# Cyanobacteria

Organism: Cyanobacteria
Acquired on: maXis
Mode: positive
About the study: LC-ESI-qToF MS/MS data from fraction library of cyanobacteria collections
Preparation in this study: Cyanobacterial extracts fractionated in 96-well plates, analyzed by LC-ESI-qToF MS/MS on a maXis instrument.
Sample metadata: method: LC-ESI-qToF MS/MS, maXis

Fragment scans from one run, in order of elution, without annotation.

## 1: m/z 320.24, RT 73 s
162.97=1.00 | 240.99=0.29 | 164.97=0.21 | 180.98=0.16 | 198.99=0.13 | 242.99=0.11 | 244.00=0.11 | 305.01=0.10 | 149.97=0.09 | 129.22=0.09 | 170.97=0.09 | 77.81=0.09 | 163.97=0.09 | 169.90=0.08 | 237.97=0.08 | 276.91=0.08 | 111.11=0.08 | 309.23=0.08 | 196.92=0.08 | 134.98=0.07 | 211.97=0.07 | 262.94=0.07 | 241.11=0.07 | 166.97=0.07 | 230.21=0.07 | 241.99=0.07 | 313.97=0.07 | 244.98=0.07

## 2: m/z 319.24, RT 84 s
162.97=1.00 | 240.99=0.77 | 180.98=0.22 | 319.22=0.10 | 163.98=0.08 | 241.99=0.06 | 115.84=0.06 | 158.96=0.06 | 225.22=0.06 | 136.90=0.05 | 61.39=0.05 | 251.06=0.05 | 256.94=0.05 | 279.04=0.05 | 190.96=0.05 | 240.52=0.05 | 240.56=0.05 | 147.59=0.05 | 192.01=0.05 | 239.11=0.05 | 244.99=0.05 | 303.24=0.05 | 49.72=0.05 | 89.42=0.05 | 164.98=0.05 | 221.05=0.05 | 166.96=0.05 | 185.74=0.05

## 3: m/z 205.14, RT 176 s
205.13=1.00 | 178.12=0.21 | 162.97=0.20 | 134.98=0.11 | 179.12=0.10 | 164.08=0.09 | 159.52=0.09 | 185.16=0.08 | 203.13=0.08 | 203.05=0.08 | 88.17=0.08 | 105.99=0.08 | 111.69=0.07 | 136.90=0.07 | 147.13=0.07 | 133.11=0.07 | 165.99=0.07 | 160.03=0.07 | 163.98=0.06 | 112.96=0.06 | 129.03=0.06 | 101.25=0.06 | 105.03=0.06 | 140.14=0.06 | 144.07=0.06 | 192.96=0.06 | 203.18=0.06 | 180.98=0.06

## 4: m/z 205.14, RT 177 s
205.13=1.00 | 178.12=0.45 | 162.97=0.26 | 158.95=0.09 | 180.98=0.09 | 163.98=0.08 | 191.59=0.08 | 144.04=0.08 | 151.13=0.07 | 185.00=0.06 | 71.90=0.06 | 147.99=0.06 | 97.99=0.06 | 57.26=0.06 | 162.05=0.05 | 48.60=0.05 | 113.06=0.05 | 164.96=0.05 | 122.07=0.05 | 179.13=0.05 | 179.06=0.05 | 184.97=0.05 | 128.95=0.05 | 134.98=0.04 | 124.00=0.04 | 190.98=0.04 | 55.55=0.04 | 114.10=0.04

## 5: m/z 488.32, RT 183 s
488.30=1.00 | 413.26=0.14 | 414.27=0.09 | 470.28=0.09 | 488.00=0.05 | 408.84=0.05 | 72.90=0.05 | 114.91=0.04 | 399.41=0.04 | 352.61=0.04 | 384.57=0.04 | 401.96=0.04 | 407.67=0.04 | 422.16=0.04 | 486.60=0.04 | 350.89=0.04 | 370.91=0.04 | 396.26=0.04 | 432.28=0.04 | 361.11=0.04 | 396.92=0.04 | 471.30=0.04 | 238.88=0.04 | 332.91=0.04 | 488.22=0.04 | 263.13=0.04 | 296.99=0.04 | 453.28=0.04

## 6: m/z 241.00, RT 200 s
162.97=1.00 | 180.98=0.17 | 164.97=0.16 | 163.97=0.11 | 182.09=0.09 | 169.15=0.08 | 174.49=0.07 | 173.15=0.07 | 135.92=0.07 | 193.99=0.07 | 241.10=0.07 | 178.45=0.07 | 207.96=0.06 | 134.98=0.06 | 163.93=0.06 | 60.74=0.06 | 78.80=0.06 | 136.97=0.06 | 199.98=0.05 | 181.99=0.05 | 201.07=0.05 | 163.11=0.05 | 179.97=0.05 | 241.22=0.05 | 164.91=0.05 | 176.08=0.05 | 177.95=0.05 | 221.16=0.05

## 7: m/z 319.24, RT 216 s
162.97=1.00 | 240.99=0.41 | 180.98=0.25 | 163.97=0.11 | 162.91=0.09 | 275.08=0.09 | 96.82=0.09 | 241.99=0.09 | 306.56=0.08 | 201.47=0.08 | 164.97=0.07 | 259.00=0.07 | 319.23=0.07 | 108.89=0.07 | 134.98=0.07 | 277.24=0.07 | 75.65=0.07 | 131.18=0.07 | 180.07=0.06 | 317.17=0.06 | 242.98=0.06 | 209.14=0.05

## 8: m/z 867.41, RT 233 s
453.17=1.00 | 455.17=0.23 | 454.17=0.19 | 630.76=0.07 | 431.70=0.06 | 265.08=0.06 | 334.45=0.05 | 375.04=0.05 | 856.86=0.05 | 707.67=0.05 | 750.23=0.05 | 737.46=0.05 | 293.21=0.05 | 767.25=0.04 | 101.00=0.04 | 415.86=0.04 | 437.19=0.04 | 646.82=0.04

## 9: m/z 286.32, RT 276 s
286.31=1.00 | 284.29=0.40 | 184.03=0.09 | 220.93=0.09 | 268.26=0.08 | 109.10=0.07 | 284.19=0.06 | 162.97=0.06 | 253.50=0.06 | 279.42=0.06 | 230.00=0.06 | 240.90=0.06 | 284.33=0.06 | 134.08=0.05 | 286.16=0.05 | 153.95=0.05 | 261.01=0.05 | 254.16=0.05 | 279.09=0.05 | 263.90=0.05 | 155.10=0.05 | 182.08=0.05 | 215.92=0.05 | 221.19=0.05 | 238.17=0.05 | 272.00=0.05 | 80.66=0.05 | 173.14=0.05

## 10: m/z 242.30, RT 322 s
242.29=1.00 | 162.97=0.11 | 215.60=0.05 | 161.98=0.05 | 150.54=0.05 | 213.46=0.05 | 96.92=0.05 | 153.96=0.05 | 200.64=0.04 | 224.11=0.04 | 133.07=0.04 | 242.15=0.04 | 140.15=0.04 | 51.73=0.04 | 208.91=0.04 | 114.95=0.04 | 116.96=0.04

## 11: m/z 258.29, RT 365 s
258.28=1.00 | 256.30=0.29 | 197.03=0.10 | 258.11=0.10 | 140.07=0.07 | 156.89=0.07 | 221.11=0.07 | 237.88=0.06 | 151.11=0.06 | 192.95=0.06 | 170.01=0.06 | 194.94=0.06 | 225.10=0.06 | 121.10=0.06 | 232.86=0.06 | 182.99=0.06 | 250.94=0.06 | 256.26=0.06 | 240.27=0.05 | 135.16=0.05 | 208.23=0.05 | 239.06=0.05 | 162.97=0.05 | 186.92=0.05 | 189.17=0.05 | 232.94=0.05 | 238.19=0.05 | 61.14=0.05

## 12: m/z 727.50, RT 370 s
727.46=1.00 | 226.95=0.14 | 639.76=0.06 | 723.50=0.06 | 526.88=0.06 | 674.39=0.05 | 297.19=0.05 | 216.93=0.05 | 617.19=0.05 | 665.21=0.05 | 727.23=0.05 | 662.35=0.05 | 727.62=0.05 | 158.97=0.05 | 650.87=0.05 | 371.94=0.05 | 361.20=0.05 | 631.18=0.05 | 649.88=0.05 | 593.80=0.05 | 606.51=0.05 | 623.29=0.05 | 362.93=0.04 | 638.32=0.04 | 301.18=0.04 | 317.12=0.04 | 613.86=0.04 | 309.17=0.04
